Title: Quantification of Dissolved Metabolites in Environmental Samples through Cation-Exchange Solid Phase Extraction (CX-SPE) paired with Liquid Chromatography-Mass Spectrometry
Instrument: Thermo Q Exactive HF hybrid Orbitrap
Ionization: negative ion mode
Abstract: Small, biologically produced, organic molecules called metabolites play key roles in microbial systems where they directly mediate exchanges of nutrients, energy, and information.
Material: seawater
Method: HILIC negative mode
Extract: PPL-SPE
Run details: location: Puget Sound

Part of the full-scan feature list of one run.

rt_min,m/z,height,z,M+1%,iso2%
2.25,183.066,3.7e5,-,-,-
2.26,143.070,7.2e6,1,8,-
2.26,173.045,5.0e6,1,7,-
2.26,121.028,4.4e6,1,7,-
2.26,171.066,4.3e6,1,7,-
2.26,127.075,2.4e6,-,-,-
2.26,231.087,1.9e6,-,-,-
2.26,215.092,1.1e6,1,12,-
2.26,187.097,1.1e6,-,-,-
2.26,125.060,8.7e5,-,-,-
2.26,243.088,6.7e5,-,-,-
2.26,187.061,6.4e5,-,-,-
2.26,169.050,5.8e5,-,-,-
2.26,203.129,5.5e5,-,-,-
2.26,179.071,5.4e5,-,-,-
2.26,109.065,5.3e5,-,-,-
2.26,257.103,5.0e5,-,-,-
2.26,311.114,5.0e5,-,-,-
2.26,295.119,4.7e5,-,-,-
2.26,325.130,4.5e5,-,-,-
2.26,239.093,4.3e5,-,-,-
2.26,111.044,4.1e5,-,-,-
2.26,283.119,4.1e5,-,-,-
2.26,281.103,4.1e5,-,-,-
2.26,113.060,4.1e5,-,-,-
2.26,229.072,4.1e5,-,-,-
2.26,225.077,4.1e5,-,-,-
2.26,269.103,4.1e5,-,-,-
2.26,367.140,4.0e5,-,-,-
2.26,155.071,3.9e5,-,-,-
2.26,337.130,3.9e5,-,-,-
2.26,297.098,3.9e5,-,-,-
2.26,153.055,3.8e5,-,-,-
2.26,309.099,3.8e5,-,-,-
2.26,353.125,3.8e5,-,-,-
2.26,197.082,3.7e5,-,-,-
2.26,241.072,3.6e5,-,-,-
2.28,129.055,4.8e6,1,7,-
2.28,186.113,6.0e5,-,-,-
2.28,85.028,4.4e5,-,-,-
